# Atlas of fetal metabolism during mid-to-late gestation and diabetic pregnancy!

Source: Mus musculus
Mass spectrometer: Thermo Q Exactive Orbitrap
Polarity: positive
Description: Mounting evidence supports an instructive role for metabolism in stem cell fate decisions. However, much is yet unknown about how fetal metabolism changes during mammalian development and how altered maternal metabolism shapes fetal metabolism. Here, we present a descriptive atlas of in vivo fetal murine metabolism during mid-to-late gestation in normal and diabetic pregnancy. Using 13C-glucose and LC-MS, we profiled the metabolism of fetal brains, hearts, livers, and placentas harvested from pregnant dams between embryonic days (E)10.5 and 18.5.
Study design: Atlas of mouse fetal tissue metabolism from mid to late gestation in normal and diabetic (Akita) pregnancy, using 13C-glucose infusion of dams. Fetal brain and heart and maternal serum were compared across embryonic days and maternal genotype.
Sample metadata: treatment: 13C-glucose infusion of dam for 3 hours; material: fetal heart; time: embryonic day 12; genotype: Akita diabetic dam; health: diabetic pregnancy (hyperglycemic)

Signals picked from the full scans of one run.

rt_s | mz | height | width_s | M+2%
1053 | 203.955 | 4.1e4 | 290 | -
1053 | 340.914 | 2.1e4 | 181 | -
1053 | 218.895 | 1.1e4 | 263 | -
1053 | 214.939 | 9.4e3 | 65 | -
1053 | 264.933 | 8.3e3 | 44 | -
1053 | 284.866 | 7.0e3 | 44 | -
1053 | 102.013 | 6.5e3 | 164 | -
1053 | 156.945 | 5.6e3 | 48 | -
1053 | 244.902 | 5.3e3 | 31 | -
1053 | 236.112 | 5.2e3 | 122 | -
1053 | 240.918 | 5.2e3 | 38 | -
1057 | 212.059 | 4.0e4 | 47 | -
1057 | 120.972 | 3.4e4 | 273 | -
1057 | 166.975 | 2.1e4 | 236 | -
1057 | 215.076 | 1.1e4 | 320 | -
1057 | 300.910 | 6.7e3 | 34 | -
1057 | 164.920 | 6.6e3 | 41 | -
1057 | 380.020 | 5.6e3 | 38 | -
1060 | 362.896 | 1.9e4 | 72 | -
1060 | 262.937 | 1.4e4 | 78 | -
1060 | 395.997 | 6.6e3 | 99 | -
1060 | 141.127 | 5.5e3 | 27 | -
1060 | 161.998 | 5.3e3 | 38 | -
1060 | 281.266 | 5.3e3 | 27 | -
1060 | 118.006 | 5.1e3 | 58 | -
1060 | 94.065 | 4.7e3 | 44 | -
1064 | 256.058 | 6.5e4 | 300 | -
1064 | 162.929 | 4.5e4 | 273 | -
1064 | 218.948 | 4.0e4 | 109 | -
1064 | 213.094 | 3.0e4 | 60 | -
1064 | 406.886 | 1.5e4 | 65 | -
1064 | 306.927 | 1.1e4 | 54 | -
1064 | 188.027 | 9.4e3 | 58 | -
1064 | 180.147 | 6.9e3 | 21 | -
1064 | 78.956 | 6.8e3 | 44 | -
1064 | 260.911 | 6.4e3 | 65 | -
1064 | 135.080 | 5.5e3 | 92 | -
1064 | 281.944 | 4.8e3 | 38 | -
1064 | 211.169 | 4.6e3 | 44 | -
1067 | 202.921 | 1.1e5 | 51 | -
1067 | 144.927 | 7.9e4 | 71 | -
1067 | 186.944 | 6.5e4 | 61 | 17
1067 | 164.930 | 5.8e4 | 58 | -
1067 | 228.950 | 2.8e4 | 51 | -
1067 | 136.949 | 2.3e4 | 246 | -
1067 | 184.961 | 2.2e4 | 58 | -
1067 | 212.054 | 1.5e4 | 41 | -
1067 | 280.910 | 1.3e4 | 41 | -
1067 | 384.878 | 8.0e3 | 27 | -
1067 | 146.925 | 7.0e3 | 27 | -
1067 | 266.921 | 6.1e3 | 31 | -
1067 | 162.045 | 6.0e3 | 102 | -
1067 | 160.930 | 4.8e3 | 31 | -
1067 | 176.128 | 4.4e3 | 68 | -
1071 | 140.971 | 8.2e4 | 61 | -
1071 | 268.892 | 6.9e4 | 37 | -
1071 | 226.936 | 5.2e4 | 41 | -
1071 | 180.963 | 4.2e4 | 34 | -
1071 | 250.932 | 3.6e4 | 34 | -
1071 | 296.050 | 3.5e4 | 48 | -
1071 | 184.920 | 3.3e4 | 41 | -
1071 | 186.911 | 2.4e4 | 37 | -
1071 | 340.040 | 2.0e4 | 51 | -
1071 | 328.909 | 1.4e4 | 41 | -
1071 | 284.919 | 1.3e4 | 38 | -
1071 | 424.022 | 1.2e4 | 34 | -
1071 | 306.901 | 1.2e4 | 24 | -
1071 | 204.922 | 1.2e4 | 31 | -
1071 | 312.891 | 9.6e3 | 34 | -
1071 | 252.024 | 8.7e3 | 54 | -
1071 | 450.849 | 7.5e3 | 17 | -
1071 | 228.933 | 7.3e3 | 27 | -
1071 | 240.930 | 6.6e3 | 21 | -
1071 | 158.158 | 6.6e3 | 34 | -
1071 | 255.068 | 6.4e3 | 38 | -
1071 | 310.911 | 6.2e3 | 27 | -
1071 | 158.171 | 6.1e3 | 31 | -
1071 | 352.874 | 6.0e3 | 13 | -
1071 | 248.911 | 5.9e3 | 17 | -
1071 | 195.977 | 5.0e3 | 61 | -
1071 | 182.912 | 4.5e3 | 17 | -
1074 | 484.894 | 6.9e4 | 27 | -
1074 | 206.943 | 6.1e4 | 34 | -
1074 | 292.907 | 3.8e4 | 31 | -
1074 | 308.885 | 3.6e4 | 27 | -
1074 | 212.176 | 2.8e4 | 51 | -
1074 | 226.904 | 2.5e4 | 31 | -
1074 | 362.022 | 2.5e4 | 31 | -
1074 | 402.014 | 2.2e4 | 24 | -
1074 | 250.891 | 2.0e4 | 34 | -
1074 | 266.896 | 1.4e4 | 27 | -
1074 | 290.883 | 1.0e4 | 17 | -
1074 | 141.138 | 6.7e3 | 37 | -
1074 | 239.148 | 5.5e3 | 54 | -
1074 | 158.218 | 5.3e3 | 23 | -
1074 | 183.137 | 5.0e3 | 123 | -
1077 | 312.906 | 3.3e4 | 20 | -
1077 | 378.878 | 2.9e4 | 20 | -
1077 | 374.856 | 2.7e4 | 23 | -
1077 | 358.879 | 2.7e4 | 23 | -
1077 | 356.896 | 2.5e4 | 20 | -
1077 | 286.927 | 2.0e4 | 20 | -
1077 | 398.872 | 1.8e4 | 27 | -
1077 | 464.843 | 1.8e4 | 20 | -
1077 | 444.849 | 1.7e4 | 20 | -
1077 | 414.848 | 1.6e4 | 23 | -
1077 | 212.015 | 1.4e4 | 47 | -
1077 | 546.791 | 1.1e4 | 13 | -
1077 | 440.878 | 1.1e4 | 17 | -
1077 | 334.873 | 1.0e4 | 34 | -
1077 | 422.868 | 9.6e3 | 13 | -
1077 | 158.143 | 6.6e3 | 44 | -
1077 | 542.855 | 6.1e3 | 13 | -
1077 | 528.828 | 5.8e3 | 34 | -
1077 | 84.081 | 5.1e3 | 27 | -
1081 | 159.162 | 1.2e4 | 54 | -
1081 | 212.073 | 1.2e4 | 50 | -
1081 | 163.029 | 1.1e4 | 146 | -
1081 | 484.842 | 9.2e3 | 13 | -
1081 | 531.815 | 8.4e3 | 13 | -
1081 | 156.149 | 8.0e3 | 365 | -
1081 | 113.071 | 5.2e3 | 205 | -
1084 | 202.155 | 1.2e4 | 57 | -
1084 | 123.117 | 6.9e3 | 320 | -
1084 | 370.232 | 6.6e3 | 23 | -
1087 | 706.838 | 7.1e3 | 17 | -
1090 | 146.165 | 1.5e5 | 608 | -
1090 | 579.863 | 2.7e4 | 36 | -
1090 | 665.817 | 1.9e4 | 33 | -
1090 | 717.328 | 1.8e4 | 33 | -
1090 | 896.284 | 1.2e4 | 26 | -
1090 | 335.157 | 5.5e3 | 74 | -
1094 | 89.108 | 9.3e4 | 268 | -
1094 | 663.845 | 6.1e4 | 33 | -
1094 | 128.937 | 5.4e4 | 13 | -
1094 | 621.854 | 5.0e4 | 39 | -
1094 | 643.836 | 4.4e4 | 36 | -
1094 | 791.791 | 1.6e4 | 26 | -
1094 | 812.302 | 1.4e4 | 29 | -
1094 | 748.328 | 1.3e4 | 29 | -
1094 | 497.854 | 8.5e3 | 29 | -
1094 | 949.265 | 8.0e3 | 17 | -
1094 | 950.737 | 6.8e3 | 36 | -
1094 | 602.347 | 6.8e3 | 20 | -
1094 | 200.201 | 6.7e3 | 307 | -
1097 | 842.801 | 6.8e4 | 33 | -
1097 | 822.791 | 6.3e4 | 36 | -
1097 | 116.082 | 5.5e4 | 46 | -
1097 | 853.791 | 5.3e4 | 29 | -
1097 | 212.032 | 4.6e4 | 33 | -
1097 | 696.818 | 3.4e4 | 33 | -
1097 | 168.954 | 2.8e4 | 19 | -
1097 | 559.854 | 2.7e4 | 33 | -
1097 | 801.310 | 2.6e4 | 26 | -
1097 | 915.792 | 2.4e4 | 33 | -
1097 | 885.292 | 1.9e4 | 29 | -
1097 | 707.808 | 1.8e4 | 33 | -
1097 | 844.773 | 1.7e4 | 33 | -
1097 | 927.283 | 1.5e4 | 29 | -
1097 | 517.863 | 1.5e4 | 29 | -
1097 | 623.827 | 1.5e4 | 33 | -
1097 | 728.319 | 1.4e4 | 26 | -
1097 | 664.347 | 1.3e4 | 26 | -
1097 | 592.800 | 1.1e4 | 33 | -
1097 | 168.931 | 9.9e3 | 16 | -
1101 | 800.809 | 1.5e5 | 36 | 5
1101 | 570.845 | 1.4e5 | 33 | -
1101 | 884.792 | 1.2e5 | 33 | -
1101 | 128.937 | 1.0e5 | 17 | -
1101 | 758.818 | 8.5e4 | 33 | -
1101 | 968.774 | 7.9e4 | 33 | -
1101 | 738.809 | 7.9e4 | 33 | -
1101 | 674.836 | 7.9e4 | 36 | -
1101 | 676.809 | 7.8e4 | 33 | -
1101 | 705.836 | 6.5e4 | 33 | -
1101 | 685.827 | 6.2e4 | 33 | -
1101 | 128.971 | 6.2e4 | 19 | -
1101 | 926.783 | 5.8e4 | 29 | -
1101 | 769.809 | 5.6e4 | 33 | -
1101 | 895.783 | 5.2e4 | 29 | -
1101 | 811.800 | 4.9e4 | 33 | -
1101 | 789.818 | 4.4e4 | 33 | -
1101 | 698.791 | 4.3e4 | 39 | -
1101 | 614.809 | 4.1e4 | 39 | -
1101 | 530.828 | 3.9e4 | 36 | -
1101 | 780.800 | 3.1e4 | 29 | -
1101 | 864.782 | 3.0e4 | 33 | -
1101 | 636.791 | 2.9e4 | 36 | -
1101 | 168.971 | 2.8e4 | 13 | -
1101 | 128.964 | 2.7e4 | 20 | -
1101 | 946.793 | 2.7e4 | 36 | -
1101 | 128.945 | 2.7e4 | 19 | -
1101 | 759.320 | 2.6e4 | 26 | -
1101 | 782.773 | 2.5e4 | 40 | -
1101 | 612.836 | 2.3e4 | 33 | -
1101 | 128.944 | 2.3e4 | 23 | -
1101 | 843.302 | 2.0e4 | 26 | -
1101 | 928.755 | 1.9e4 | 26 | -
1101 | 833.782 | 1.7e4 | 26 | -
1101 | 528.854 | 1.7e4 | 33 | -
